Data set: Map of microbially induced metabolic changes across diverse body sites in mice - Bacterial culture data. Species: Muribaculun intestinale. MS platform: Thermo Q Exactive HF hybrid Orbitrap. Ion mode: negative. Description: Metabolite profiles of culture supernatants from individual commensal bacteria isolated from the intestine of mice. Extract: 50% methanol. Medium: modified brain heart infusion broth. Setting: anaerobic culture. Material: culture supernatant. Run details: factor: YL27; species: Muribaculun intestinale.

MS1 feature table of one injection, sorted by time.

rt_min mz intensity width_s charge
4.56 185.949 5.7e4 8 -
4.56 339.198 3.5e4 11 1
4.56 331.107 3.1e4 33 1
4.56 157.036 3.0e4 4 -
4.56 136.862 2.2e4 35 -
4.56 167.836 1.5e4 9 -
4.56 169.833 1.4e4 9 -
4.56 180.972 1.1e4 8 -
4.57 132.867 9.5e4 34 -
4.57 134.865 4.0e4 31 -
4.57 229.938 1.2e4 55 -
4.57 115.040 1.1e4 16 -
4.57 89.009 1.1e4 6 -
4.57 376.113 9.9e3 4 -
4.58 173.056 7.6e4 6 -
4.58 113.035 4.1e4 6 -
4.58 145.931 1.9e4 29 -
4.58 143.046 1.8e4 6 -
4.58 274.985 1.2e4 7 -
4.58 259.815 1.2e4 6 -
4.60 160.061 9.3e4 8 1
4.60 325.183 7.0e4 9 1
4.60 341.043 6.7e4 5 1
4.60 201.957 6.4e4 25 -
4.60 130.058 5.8e4 7 1
4.60 348.116 5.4e4 5 1
4.60 202.035 4.6e4 6 -
4.60 401.959 4.0e4 4 -
4.60 403.956 3.6e4 4 -
4.60 387.048 3.3e4 5 -
4.60 299.077 2.7e4 5 -
4.60 197.129 2.7e4 4 -
4.60 505.226 2.2e4 3 -
4.60 325.079 2.0e4 4 -
4.60 526.224 1.8e4 5 -
4.60 261.087 1.8e4 5 -
4.60 369.030 1.6e4 4 -
4.60 371.181 1.4e4 4 -
4.60 353.131 1.3e4 4 -
4.60 405.953 1.3e4 3 -
4.60 329.086 1.3e4 5 -
4.60 396.061 1.2e4 3 -
4.60 331.149 1.2e4 4 -
4.60 101.924 1.2e4 45 -
4.60 89.040 1.1e4 6 -
4.60 157.967 1.1e4 28 -
4.60 245.946 1.1e4 25 -
4.60 189.931 1.0e4 46 -
4.60 409.030 9.7e3 4 -
4.61 328.186 6.6e4 6 1
4.61 326.095 5.0e4 5 1
4.61 242.115 2.8e4 5 -
4.61 263.100 2.0e4 4 -
4.61 398.090 1.4e4 24 -
4.63 110.957 9.5e4 7 -
4.63 311.167 4.9e4 12 1
4.63 101.980 3.7e4 8 -
4.63 255.821 3.6e4 8 -
4.63 257.818 3.3e4 9 -
4.63 207.918 2.9e4 7 -
4.63 146.923 2.4e4 22 -
4.63 160.841 2.4e4 17 -
4.63 162.838 2.1e4 16 -
4.63 174.001 1.2e4 8 -
4.63 187.860 1.1e4 6 -
4.63 299.918 1.0e4 24 -
4.64 146.965 6.4e4 5 -
4.64 244.849 4.2e4 13 -
4.64 246.846 3.7e4 15 -
4.64 129.975 3.0e4 7 -
4.64 387.139 1.7e4 5 -
4.64 248.843 1.3e4 12 -
4.64 202.907 1.1e4 18 -
4.64 119.946 1.1e4 10 -
4.66 213.123 7.8e4 11 -
4.66 201.801 7.4e4 9 -
4.66 193.815 3.0e4 10 -
4.66 285.144 2.4e4 6 -
4.66 226.823 9.4e3 7 -
4.67 128.061 8.7e4 2 -
4.67 245.059 3.7e4 5 -
4.67 222.829 2.9e4 9 -
4.67 240.048 2.6e4 21 -
4.67 392.142 2.0e4 3 -
4.67 277.139 2.0e4 7 -
4.67 252.086 1.9e4 4 -
4.67 297.151 1.8e4 5 -
4.67 414.140 1.3e4 9 -
4.67 175.024 1.1e4 8 -
4.68 370.160 1.0e5 4 1
4.68 292.869 6.2e4 18 -
4.68 242.012 4.0e4 4 -
4.68 388.186 3.6e4 4 1
4.68 321.172 2.5e4 4 -
4.68 161.913 2.1e4 13 -
4.68 248.921 2.0e4 9 -
4.68 187.041 1.9e4 4 -
4.68 435.153 1.8e4 3 -
4.68 328.027 1.8e4 6 -
4.68 155.865 1.7e4 7 -
4.68 286.880 1.6e4 5 -
4.68 494.260 1.0e4 4 -
4.68 185.092 9.6e3 5 -
4.69 469.228 1.0e5 5 1
4.69 699.375 5.4e4 4 1
4.69 228.986 3.6e4 14 -
4.69 382.045 3.2e4 4 -
4.69 232.934 2.8e4 10 -
4.69 600.307 2.8e4 6 -
4.69 334.100 2.7e4 5 -
4.69 93.045 2.4e4 13 -
4.69 153.868 2.3e4 20 -
4.69 139.006 1.8e4 5 -
4.69 318.998 1.7e4 5 -
4.69 501.200 1.7e4 8 -
4.69 166.008 1.5e4 10 -
4.69 285.061 1.5e4 8 -
4.69 374.101 1.3e4 2 -
4.69 316.150 1.3e4 5 -
4.69 154.998 1.2e4 12 -
4.69 262.928 1.1e4 5 -
4.69 243.954 1.0e4 4 -
4.69 419.155 1.0e4 2 -
4.69 373.032 1.0e4 6 -
4.69 214.127 9.5e3 7 -
4.70 312.080 1.0e5 5 1
4.70 282.977 8.7e4 7 1
4.70 263.079 8.3e4 5 -
4.70 355.014 6.0e4 5 -
4.70 295.090 5.4e4 6 -
4.70 128.023 4.8e4 2 -
4.70 128.044 4.1e4 5 -
4.70 246.058 4.1e4 7 -
4.70 360.176 3.9e4 8 -
4.70 394.100 3.8e4 5 -
4.70 61.997 3.2e4 7 -
4.70 228.963 3.0e4 9 -
4.70 269.939 2.8e4 10 -
4.70 225.965 2.6e4 5 -
4.70 294.129 2.3e4 5 -
4.70 188.941 2.1e4 8 -
4.70 182.093 1.8e4 4 -
4.70 357.142 1.5e4 4 -
4.70 328.054 1.5e4 4 -
4.70 529.150 1.4e4 4 -
4.70 269.965 1.3e4 7 -
4.70 328.983 1.3e4 5 -
4.70 182.009 1.2e4 15 -
4.70 214.054 1.2e4 5 -
4.70 266.077 1.1e4 2 -
4.70 248.930 1.1e4 3 -
4.70 233.935 1.1e4 9 -
4.71 477.194 5.5e4 4 -
4.71 512.208 5.1e4 4 -
4.71 539.106 3.2e4 5 -
4.71 456.069 2.9e4 5 -
4.71 127.648 2.3e4 8 -
4.71 128.423 2.3e4 7 -
4.71 100.040 1.3e4 5 -
4.71 82.029 1.2e4 5 -
4.71 339.999 1.0e4 4 -
4.71 343.124 1.0e4 4 -
4.72 178.017 9.6e4 5 -
4.72 183.113 8.5e4 4 -
4.72 164.011 4.7e4 8 -
4.72 246.933 3.3e4 8 -
4.72 229.936 2.9e4 16 -
4.72 189.039 2.6e4 5 -
4.72 287.123 2.6e4 5 -
4.72 554.129 2.0e4 4 -
4.72 174.040 1.7e4 9 -
4.72 233.929 1.6e4 11 -
4.72 127.685 1.5e4 9 -
4.72 459.244 1.5e4 5 -
4.72 128.417 1.5e4 10 -
4.72 368.030 1.4e4 5 -
4.72 128.386 1.3e4 7 -
4.72 336.949 1.2e4 12 -
4.72 325.033 1.0e4 4 -
4.72 151.020 9.8e3 9 -
4.72 249.084 9.7e3 5 -
4.72 320.996 9.7e3 4 -
4.73 232.931 8.1e4 14 -
4.73 293.141 4.7e4 4 -
4.73 191.030 4.0e4 9 -
4.73 265.110 3.9e4 3 -
4.73 317.116 3.4e4 5 -
4.73 121.029 3.1e4 12 -
4.73 375.129 2.9e4 4 -
4.73 201.039 2.5e4 7 -
4.73 281.063 1.9e4 4 -
4.73 314.991 1.7e4 7 -
4.73 229.958 1.6e4 7 -
4.73 322.025 1.6e4 5 -
4.73 443.176 1.5e4 4 -
4.73 266.983 1.4e4 5 -
4.73 191.972 1.3e4 9 -
4.73 127.654 1.2e4 4 -
4.73 183.969 1.1e4 14 -
4.73 265.147 1.1e4 14 -
4.73 361.179 1.0e4 5 -
4.74 85.999 4.2e4 16 -
4.74 260.113 3.0e4 10 -
4.74 210.957 1.9e4 8 -
4.74 505.192 1.6e4 4 -
4.74 340.077 1.6e4 4 -
4.74 124.954 1.5e4 14 -
4.74 127.654 1.4e4 7 -
4.74 129.936 1.4e4 5 -
4.74 156.029 1.2e4 10 -
4.74 130.050 1.2e4 3 -
4.74 169.958 1.1e4 6 -
4.75 406.124 6.2e4 4 -
4.75 228.959 5.7e4 9 -
4.75 310.996 4.2e4 10 -
4.75 312.996 3.4e4 10 -
4.75 606.319 2.4e4 3 -
4.75 411.223 1.8e4 13 -
4.75 199.108 1.6e4 9 -
4.75 124.987 1.4e4 13 -
4.75 176.997 1.4e4 2 -
4.75 351.999 1.3e4 8 -
4.75 591.061 1.0e4 6 -
4.76 430.082 3.9e4 9 -
4.76 373.991 3.7e4 8 -
4.76 233.971 3.6e4 4 -
4.76 219.062 3.1e4 6 -
4.76 96.960 3.0e4 18 -
4.76 396.012 2.4e4 5 -
4.76 214.015 1.7e4 14 -
4.76 59.996 1.7e4 12 -
4.76 503.212 1.6e4 4 -
4.76 364.036 1.6e4 11 -
4.76 201.967 1.4e4 6 -
4.76 213.033 1.1e4 4 -
4.76 355.006 9.9e3 6 -
4.77 374.170 4.7e4 4 -
4.77 261.958 4.4e4 5 -
4.77 128.023 3.7e4 4 -
4.77 216.035 3.4e4 3 -
4.77 414.143 2.9e4 10 -
4.77 165.990 2.6e4 14 -
4.77 415.136 1.6e4 9 -
4.77 446.056 1.6e4 8 -
4.77 124.991 1.6e4 7 -
4.77 98.949 1.2e4 15 -
4.77 297.030 1.2e4 7 -
4.77 172.020 1.0e4 2 -
4.77 462.019 9.7e3 7 -
4.78 277.072 8.1e4 9 1
4.78 235.032 7.0e4 14 -
4.78 372.158 4.7e4 4 -
4.78 423.223 4.0e4 4 -
4.78 128.026 3.9e4 4 -
4.78 61.997 3.7e4 10 -
4.78 229.959 3.6e4 15 -
4.78 180.052 3.4e4 6 -
4.78 190.071 3.3e4 7 -
4.78 422.170 3.3e4 4 -
4.78 651.327 2.3e4 5 -
4.78 107.036 2.2e4 6 -
4.78 346.972 2.1e4 9 -
4.78 305.113 1.9e4 4 -
4.78 231.955 1.7e4 16 -
4.78 358.004 1.3e4 11 -
4.78 272.957 1.1e4 12 -
4.79 425.239 7.9e4 6 1
4.79 170.023 4.4e4 4 -
4.79 187.990 3.8e4 14 -
4.79 344.108 3.2e4 12 -
4.79 295.946 2.7e4 19 -
4.79 169.025 2.4e4 39 -
4.79 267.952 2.4e4 12 -
4.79 347.046 2.2e4 12 -
4.79 276.076 2.2e4 10 -
4.79 309.094 1.8e4 6 -
4.79 297.078 1.6e4 15 -
4.79 564.164 1.5e4 7 -
4.79 248.039 1.4e4 6 -
4.79 245.113 1.3e4 9 -
4.79 378.983 1.1e4 8 -
4.79 130.050 1.1e4 15 -
4.79 393.186 1.1e4 4 -
4.79 348.096 9.8e3 16 -
4.79 251.006 9.4e3 12 -
4.80 273.964 8.7e4 16 -
4.80 278.980 7.1e4 12 1
4.80 231.944 1.9e4 6 -
4.80 312.975 1.9e4 15 -
4.80 264.009 1.9e4 16 -
4.80 244.949 1.2e4 14 -
4.80 207.050 1.2e4 4 -
4.81 366.107 6.0e4 8 1
4.81 211.996 5.8e4 16 -
4.81 306.967 5.1e4 12 -
4.81 185.056 4.4e4 14 -
4.81 265.074 4.2e4 11 -
4.81 61.979 3.3e4 16 -
4.81 424.030 2.8e4 6 -
4.81 358.143 2.5e4 4 -
4.81 334.998 2.2e4 9 -
4.81 319.982 2.1e4 11 -
4.81 227.053 1.9e4 9 -
4.81 290.954 1.7e4 16 -
4.81 373.123 1.6e4 3 -
4.81 381.084 1.1e4 4 -
4.81 332.004 9.8e3 5 -
4.81 359.001 9.5e3 7 -
4.81 271.985 9.4e3 14 -
4.82 110.975 9.0e4 7 -
4.82 149.045 6.5e4 11 -
4.82 256.118 5.2e4 12 -
4.82 388.186 4.5e4 4 -
4.82 243.134 1.9e4 10 -
4.82 217.930 1.7e4 14 -
4.82 547.166 1.4e4 4 -
4.82 244.055 1.3e4 8 -
4.82 68.995 1.1e4 9 -
4.82 309.118 1.1e4 8 -
4.82 275.964 9.8e3 12 -
4.83 144.038 1.7e4 12 -
4.83 95.013 1.7e4 10 -
4.83 63.992 1.4e4 12 -
4.84 338.171 6.0e4 6 1
4.84 85.029 4.6e4 12 -
4.84 114.027 2.3e4 10 -
4.84 144.991 2.1e4 4 -
4.84 165.040 1.4e4 13 -
4.84 129.936 1.0e4 8 -
4.84 406.142 9.8e3 3 -
4.85 347.093 8.4e4 16 -
4.85 130.014 5.3e4 6 -
4.85 441.197 2.7e4 7 -
4.85 116.006 1.2e4 14 -
4.85 83.930 1.2e4 8 -
4.85 225.123 1.1e4 14 -
4.85 192.033 1.1e4 11 -
4.85 308.076 1.0e4 3 -
4.86 222.829 4.4e4 5 -
4.86 181.059 3.8e4 10 -
4.86 310.076 1.7e4 5 -
4.86 309.042 1.7e4 4 -
4.86 226.823 1.3e4 5 -
4.86 229.938 1.1e4 37 -
4.87 146.965 1.0e5 6 -
4.87 129.975 4.0e4 7 -
4.87 207.918 3.4e4 7 -
4.87 224.826 3.3e4 7 -
4.87 227.065 3.0e4 11 -
4.87 246.846 2.6e4 13 -
4.87 184.072 2.4e4 7 -
4.87 270.090 2.0e4 13 -
4.87 387.139 1.8e4 5 -
4.87 119.946 1.8e4 8 -
4.87 151.996 1.5e4 37 -
4.87 278.069 1.5e4 5 -
4.87 163.928 1.1e4 9 -
4.88 375.150 6.8e4 6 1
4.88 101.980 3.2e4 7 -
4.88 157.870 2.6e4 8 -
4.88 313.879 1.5e4 12 -
4.89 201.801 3.7e4 14 -
4.89 185.949 3.4e4 8 -
4.89 244.849 2.9e4 14 -
4.89 311.882 1.9e4 16 -
4.89 237.079 1.1e4 7 -
4.90 366.090 1.6e4 7 -
4.90 305.916 1.5e4 16 -
4.90 332.112 1.4e4 4 -
4.92 395.129 4.8e4 5 1
4.92 220.813 3.8e4 12 -
4.92 218.816 3.8e4 12 -
4.92 295.102 2.5e4 8 -
4.92 128.008 2.3e4 2 -
4.92 187.071 2.1e4 8 -
4.92 267.856 1.5e4 9 -
4.92 328.150 1.5e4 8 -
4.92 207.050 1.4e4 14 -
4.92 322.064 1.3e4 5 -
4.92 273.977 1.1e4 16 -
4.92 222.810 1.0e4 14 -
4.92 269.853 9.4e3 11 -
4.93 185.949 3.9e4 13 -
4.93 369.114 3.6e4 43 -
4.93 249.807 2.9e4 3 -
4.93 283.053 2.9e4 7 -
4.93 600.247 2.7e4 13 -
4.93 160.007 2.1e4 5 -
4.93 197.056 2.1e4 5 -
4.93 351.103 2.0e4 6 -
4.93 300.082 1.6e4 5 -
4.93 285.144 1.5e4 11 -
4.93 183.027 1.3e4 7 -
4.93 187.860 9.6e3 32 -
4.93 322.935 9.6e3 14 -
4.94 356.127 5.5e4 10 -
4.94 303.919 2.5e4 14 -
4.94 397.207 1.1e4 11 -
4.95 305.069 7.3e4 4 1
4.95 404.181 3.7e4 4 1
